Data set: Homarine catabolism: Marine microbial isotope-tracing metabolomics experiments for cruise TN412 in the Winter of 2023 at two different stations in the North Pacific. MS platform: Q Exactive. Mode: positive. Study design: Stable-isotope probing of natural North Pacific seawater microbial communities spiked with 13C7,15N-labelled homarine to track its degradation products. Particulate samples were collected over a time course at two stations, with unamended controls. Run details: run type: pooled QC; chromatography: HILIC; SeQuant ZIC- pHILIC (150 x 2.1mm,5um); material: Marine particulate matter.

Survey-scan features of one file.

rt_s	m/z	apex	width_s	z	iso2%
138	235.118	2.7e5	4	-	-
138	298.150	2.4e5	4	-	-
138	203.139	2.3e5	5	-	-
138	257.100	1.7e5	5	-	-
138	433.259	1.4e5	5	-	-
138	402.212	1.3e5	5	-	-
138	261.121	1.0e5	5	-	-
138	86.097	9.5e4	39	-	-
138	210.113	9.0e4	5	-	-
138	178.086	8.8e4	4	-	-
138	281.123	8.3e4	4	-	-
138	155.070	8.1e4	4	-	-
138	358.208	8.1e4	4	-	-
138	232.154	7.2e4	5	-	-
138	186.113	6.8e4	5	-	-
138	326.181	6.3e4	4	-	-
138	225.134	5.8e4	5	-	-
138	410.202	5.8e4	4	-	-
138	123.081	5.6e4	7	-	-
138	169.086	5.4e4	10	-	-
138	82.066	5.4e4	12	-	-
138	152.071	5.3e4	5	-	-
138	170.118	4.8e4	10	-	-
138	136.062	4.8e4	12	-	-
138	278.160	4.5e4	5	-	-
138	166.086	4.5e4	7	-	-
138	149.060	4.3e4	7	-	-
138	211.144	4.2e4	6	-	-
138	156.102	4.2e4	6	-	-
138	402.234	4.0e4	5	-	-
138	199.097	3.9e4	4	-	-
138	188.128	3.7e4	7	-	-
138	180.102	3.4e4	10	-	-
138	386.254	3.3e4	5	-	-
138	347.185	3.2e4	6	-	-
138	98.985	3.0e4	10	-	-
138	215.077	3.0e4	39	-	-
139	252.144	2.8e5	5	-	-
139	173.081	2.8e5	4	-	-
139	142.086	2.4e5	5	-	-
139	174.113	1.6e5	6	-	-
139	192.123	1.2e5	7	-	-
139	111.044	7.3e4	5	-	-
139	228.123	7.2e4	6	-	-
139	314.181	6.0e4	7	-	-
139	127.087	5.9e4	9	-	-
139	131.118	4.1e4	51	-	-
139	164.921	4.1e4	11	-	-
139	211.108	3.9e4	9	-	-
139	105.045	3.5e4	11	-	-
139	154.086	3.4e4	16	-	-
139	201.076	3.1e4	5	-	-
140	112.087	2.8e5	4	-	-
140	101.071	2.1e5	4	-	-
140	125.071	1.8e5	18	-	-
140	312.202	1.6e5	7	-	-
140	110.072	1.4e5	7	-	-
140	225.207	1.4e5	53	-	-
140	140.082	1.4e5	5	-	-
140	84.056	1.2e5	5	-	-
140	102.067	8.9e4	6	-	-
140	137.082	8.8e4	8	-	-
140	193.095	6.9e4	25	-	-
140	154.098	6.4e4	10	-	-
140	128.082	5.8e4	3	-	-
140	436.270	5.7e4	5	-	-
140	126.066	5.5e4	6	-	-
140	136.087	5.4e4	7	-	-
140	195.088	4.1e4	27	-	-
140	139.098	4.0e4	6	-	-
140	145.097	4.0e4	6	-	-
140	213.094	3.6e4	54	-	-
140	172.097	3.2e4	27	-	-
141	99.045	1.6e5	7	-	-
141	289.126	1.1e5	6	-	-
141	235.081	7.4e4	15	-	-
141	315.301	4.2e4	21	-	-
141	160.097	3.5e4	31	-	-
142	161.081	3.9e4	7	-	-
142	139.018	3.4e4	25	-	-
143	60.057	3.4e4	15	-	-
144	112.175	5.7e4	33	-	-
144	112.051	4.8e4	16	-	-
144	329.280	4.1e4	76	-	-
144	552.811	3.1e4	9	-	-
144	486.865	3.0e4	62	-	-
145	97.992	3.6e4	18	-	-
145	122.007	3.0e4	38	-	-
146	81.045	9.4e4	7	-	-
146	298.097	8.0e4	15	-	-
146	60.045	6.2e4	51	-	-
146	257.267	3.9e4	17	-	-
146	125.038	3.6e4	24	-	-
146	570.847	3.5e4	23	-	-
146	208.939	3.2e4	52	-	-
147	112.421	3.9e4	7	-	-
147	139.050	3.1e4	29	-	-
148	89.108	4.2e4	79	-	-
148	270.038	3.3e4	80	-	-
148	186.944	3.3e4	32	-	-
148	141.051	3.0e4	18	-	-
149	141.114	3.1e4	53	-	-
150	548.865	3.0e4	50	-	-
151	73.077	2.9e5	4	-	-
151	101.071	2.1e5	4	-	-
151	140.082	1.3e5	4	-	-
151	128.082	5.2e4	6	-	-
151	114.067	4.9e4	11	-	-
152	128.071	3.4e4	17	-	-
152	632.848	3.2e4	46	-	-
152	340.348	2.9e4	33	-	-
154	89.072	1.0e5	13	-	-
154	260.113	5.3e4	41	-	-
154	105.045	3.3e4	9	-	-
156	112.421	4.4e4	6	-	-
156	79.022	1.4e5	14	-	-
157	112.051	5.7e4	6	-	-
158	292.877	3.4e4	18	-	-
159	95.025	9.6e4	156	-	-
159	112.421	4.0e4	5	-	-
160	159.113	4.2e4	34	-	-
160	239.149	3.0e4	13	-	-
161	146.060	3.1e4	17	-	-
162	112.062	5.2e4	12	-	-
162	112.200	3.3e4	79	-	-
162	141.051	3.1e4	12	-	-
163	112.051	4.8e4	8	-	-
163	115.095	4.3e4	34	-	-
163	365.207	3.2e4	29	-	-
164	158.154	3.8e4	33	-	-
164	124.053	3.3e4	13	-	-
164	84.081	2.9e4	38	-	-
165	96.056	3.0e4	24	-	-
166	112.421	4.7e4	7	-	-
166	91.042	3.6e4	51	-	-
167	105.045	4.9e4	6	-	-
167	239.149	3.8e4	8	-	-
167	484.899	2.9e4	7	-	-
168	188.128	3.5e4	38	-	-
168	432.238	3.2e4	19	-	-
168	474.201	3.1e4	16	-	-
168	355.935	5.2e4	45	-	-
168	152.047	3.3e4	91	-	-
168	405.199	3.0e4	36	-	-
169	112.051	4.1e4	4	-	-
169	105.045	3.7e4	7	-	-
169	217.089	3.5e4	22	-	-
170	124.097	3.9e4	9	-	-
170	199.169	3.2e4	51	-	-
172	241.004	3.2e4	49	-	-
172	570.847	3.0e4	6	-	-
172	144.077	3.0e4	10	-	-
173	353.936	8.9e4	96	-	-
173	369.135	3.7e4	36	-	-
173	253.924	3.0e4	52	-	-
174	228.232	5.3e4	14	-	-
175	144.982	2.4e5	159	-	-
175	97.040	1.4e5	12	-	-
177	127.050	3.9e4	37	-	-
178	110.072	1.9e5	4	-	-
178	97.077	1.7e5	4	-	-
178	122.071	1.5e5	4	-	-
178	151.097	1.2e5	4	-	-
178	199.181	3.4e4	33	-	-
179	69.045	8.8e4	13	-	-
179	170.118	5.3e4	29	-	-
179	112.421	4.6e4	7	-	-
181	101.072	2.2e5	4	-	-
181	140.082	1.8e5	5	-	-
181	87.056	8.4e4	7	-	-
181	126.066	5.5e4	10	-	-
182	113.110	2.0e5	149	-	-
184	173.081	5.1e4	14	-	-
184	100.040	3.2e4	28	-	-
185	217.107	1.1e5	19	-	-
185	112.076	7.2e4	7	-	-
185	280.176	6.4e4	12	-	-
185	105.045	4.3e4	8	-	-
185	235.118	4.0e4	17	-	-
185	297.042	3.4e4	6	-	-
187	149.100	1.3e5	18	-	-
187	252.145	4.1e4	13	-	-
187	155.107	3.1e4	5	-	-
188	151.098	2.8e5	4	-	-
188	136.087	2.1e5	5	-	-
188	140.082	2.0e5	4	-	-
188	138.066	1.2e5	7	-	-
188	109.076	1.1e5	5	-	-
188	181.107	1.1e5	23	-	-
188	175.097	1.1e5	4	-	-
188	152.082	9.9e4	5	-	-
188	167.093	9.7e4	4	-	-
188	141.102	4.0e4	26	-	-
188	223.118	3.5e4	20	-	-
189	113.109	1.8e5	4	1	-
189	187.144	3.2e4	25	-	-
189	143.154	3.1e4	66	-	-
190	112.051	4.8e4	19	-	-
190	384.359	4.3e4	52	-	-
191	139.123	3.2e4	49	-	-
192	112.076	9.0e4	14	-	-
194	112.062	1.3e5	11	-	-
194	105.045	3.3e4	4	-	-
195	137.082	2.9e5	6	-	-
195	140.082	2.7e5	4	-	-
195	151.098	2.3e5	4	-	-
195	101.071	1.9e5	4	-	-
195	125.082	1.9e5	4	-	-
195	136.087	1.7e5	5	-	-
195	99.056	1.6e5	67	-	-
195	85.077	1.4e5	5	-	-
195	154.098	1.3e5	5	-	-
195	165.114	1.1e5	4	-	-
195	152.082	1.1e5	4	-	-
195	84.056	1.1e5	5	-	-
195	126.066	1.1e5	4	-	-
195	113.071	1.0e5	4	-	-
195	138.066	9.4e4	4	-	-
195	108.056	9.3e4	8	-	-
195	167.093	9.0e4	4	-	-
195	109.076	8.2e4	5	-	-
195	96.056	8.1e4	5	-	-
195	80.050	8.1e4	94	-	-
195	117.066	8.0e4	5	-	-
195	114.067	7.5e4	7	-	-
195	89.072	7.4e4	5	-	-
195	205.108	6.3e4	4	-	-
195	195.088	5.9e4	11	-	-
195	107.061	5.6e4	7	-	-
195	91.051	3.3e4	62	-	-
195	174.113	3.2e4	25	-	-
196	100.076	1.7e5	205	-	-
196	212.074	8.5e4	18	-	-
196	153.102	3.0e4	10	-	-
197	155.118	6.5e4	36	-	-
200	340.268	4.8e4	12	-	-
200	164.136	3.7e4	114	-	-
202	112.051	4.9e4	5	-	-
203	87.056	9.2e4	9	-	-
203	60.065	6.1e4	12	-	-
203	99.092	4.6e4	10	-	-
203	98.061	3.6e4	31	-	-
203	312.202	3.3e4	16	-	-
203	216.096	4.0e4	49	-	-
205	207.124	2.0e5	371	1	-
205	64.017	1.8e5	37	-	-
205	140.082	1.7e5	4	-	-
205	122.071	1.4e5	4	-	-
205	137.082	1.3e5	6	-	-
205	249.133	1.1e5	14	-	-
205	99.045	8.0e4	16	-	-
205	335.978	4.1e4	59	-	-
205	239.149	4.0e4	66	-	-
205	233.150	3.5e4	32	-	-
205	122.097	3.0e4	24	-	-
206	267.144	2.7e5	15	1	-
206	199.181	3.4e4	39	-	-
207	474.201	4.2e4	39	-	-
207	141.114	3.2e4	54	-	-
208	174.113	3.0e4	17	-	-
212	101.071	2.0e5	4	-	-
212	140.082	1.8e5	5	-	-
212	102.067	5.9e4	4	-	-
213	77.039	3.7e4	28	-	-
213	112.200	3.4e4	39	-	-
214	230.248	1.4e5	65	-	-
214	203.139	5.7e4	40	-	-
214	112.051	3.9e4	7	-	-
214	399.109	3.4e4	37	-	-
214	128.071	3.2e4	43	-	-
214	150.113	2.8e5	15	-	-
215	116.071	1.5e5	19	-	-
215	156.063	4.9e4	12	-	-
215	65.027	3.5e4	6	-	-
216	159.030	3.5e4	12	-	-
216	199.169	3.4e4	83	-	-
216	400.916	3.3e4	11	-	-
217	106.087	1.9e5	20	-	-
217	96.081	9.2e4	26	-	-
217	112.421	4.4e4	17	-	-
217	87.045	2.9e4	5	-	-
218	473.198	1.7e5	221	-	-
218	112.050	3.8e4	25	-	-
220	392.288	4.2e4	84	-	-
223	160.097	6.5e4	25	-	-
224	246.037	3.4e4	25	-	-
226	358.234	3.1e4	13	-	-
226	112.051	5.5e4	6	-	-
226	158.081	3.4e4	46	-	-
226	253.924	3.2e4	26	-	-
227	313.996	7.0e4	24	-	-
227	112.421	5.2e4	12	-	-
229	310.311	3.1e4	36	-	-
230	114.119	1.6e5	231	-	-
231	178.072	4.2e4	18	-	-
232	105.045	4.2e4	32	-	-
233	155.034	3.7e4	26	-	-
233	127.087	3.2e4	10	-	-
234	136.062	1.9e5	32	-	-
234	222.099	5.9e4	23	-	-
234	258.170	3.3e4	10	-	-
236	101.071	2.6e5	4	-	-
236	140.082	1.8e5	3	-	-
236	113.071	1.2e5	5	-	-
236	84.056	1.1e5	5	-	-
236	128.082	9.3e4	4	-	-
236	85.077	8.3e4	5	-	-
236	145.097	4.6e4	8	-	-
236	138.066	4.4e4	12	-	-
236	142.123	4.4e4	32	-	-
236	99.092	4.2e4	5	-	-
236	171.138	3.0e4	98	-	-
236	143.082	2.9e4	28	-	-
237	110.072	2.1e5	4	-	-
237	97.077	2.0e5	5	-	-
237	122.072	1.8e5	4	-	-
237	137.082	1.5e5	4	-	-
237	151.098	1.2e5	4	-	-
237	136.087	1.0e5	5	-	-
237	126.066	5.4e4	9	-	-
238	97.992	3.1e4	44	-	-
238	189.124	9.9e4	18	-	-
239	132.102	9.6e4	11	-	-
239	96.081	8.2e4	33	-	-
239	112.200	3.4e4	52	-	-
239	65.027	3.0e4	29	-	-
240	84.081	3.1e4	18	-	-
241	161.129	2.4e5	16	-	-
241	93.045	7.7e4	30	-	-
241	219.134	5.0e4	21	-	-
241	257.267	4.6e4	39	-	-
241	253.106	3.0e4	27	-	-
242	164.128	3.3e4	6	-	-
243	163.076	3.3e4	54	-	-
244	60.045	5.7e4	66	-	-
244	172.097	5.2e4	25	-	-
245	216.171	7.7e4	7	-	-
245	155.118	6.3e4	14	-	-
245	244.264	3.1e4	37	-	-
245	212.936	3.0e4	22	-	-
246	152.047	3.8e4	16	-	-
248	402.883	3.9e4	40	-	-
248	99.045	3.3e4	22	-	-
249	112.087	2.4e5	4	-	-
249	122.071	1.6e5	4	-	-
249	137.081	1.2e5	13	-	-
249	138.066	5.4e4	8	-	-
249	105.045	3.9e4	12	-	-
249	108.056	3.5e4	11	-	-
249	175.097	3.3e4	9	-	-
249	159.063	8.7e4	16	-	-
249	380.901	2.9e4	28	-	-
250	329.280	3.5e4	11	-	-
250	158.154	3.5e4	109	-	-
250	202.217	3.4e4	26	-	-
251	170.118	6.2e4	10	-	-
251	239.149	3.3e4	22	-	-
253	226.129	4.4e4	26	-	-
253	188.128	3.8e4	29	-	-
253	129.957	3.6e4	41	-	-
254	335.158	3.5e4	15	-	-
254	102.128	3.2e4	5	-	-
255	338.056	6.2e4	26	-	-
255	112.051	5.6e4	12	-	-
255	340.348	4.4e4	19	-	-
255	227.212	3.4e4	16	-	-
255	360.324	3.1e4	14	-	-
255	150.027	3.0e4	76	-	-
256	62.061	1.2e5	69	-	-
256	118.123	6.3e4	28	-	-
256	384.359	4.6e4	13	-	-
256	107.967	3.8e4	9	-	-
258	144.138	6.7e4	21	-	-
258	112.175	6.0e4	6	-	-
258	120.066	3.4e4	17	-	-
260	112.421	4.4e4	12	-	-
260	291.105	3.1e4	16	-	-
260	94.046	6.0e4	13	-	-
260	105.045	4.1e4	17	-	-
262	112.051	8.8e4	7	-	-
262	112.076	3.0e4	16	-	-
266	110.072	2.6e5	4	-	-
266	113.110	2.2e5	97	1	-
266	75.056	1.8e5	67	-	-
266	102.067	1.7e5	5	-	-
266	137.082	1.7e5	3	-	-
266	89.072	1.6e5	4	-	-
266	128.082	1.6e5	4	-	-
266	113.071	1.5e5	5	-	-
266	103.087	1.3e5	8	-	-
266	117.066	1.2e5	4	-	-
266	151.098	1.1e5	4	-	-
266	127.087	1.1e5	5	-	-
266	126.066	9.9e4	6	-	-
266	114.067	8.9e4	4	-	-
266	152.082	7.9e4	5	-	-
266	167.093	7.8e4	7	-	-
266	126.103	7.4e4	5	-	-
266	123.067	6.1e4	9	-	-
266	164.093	6.0e4	7	-	-
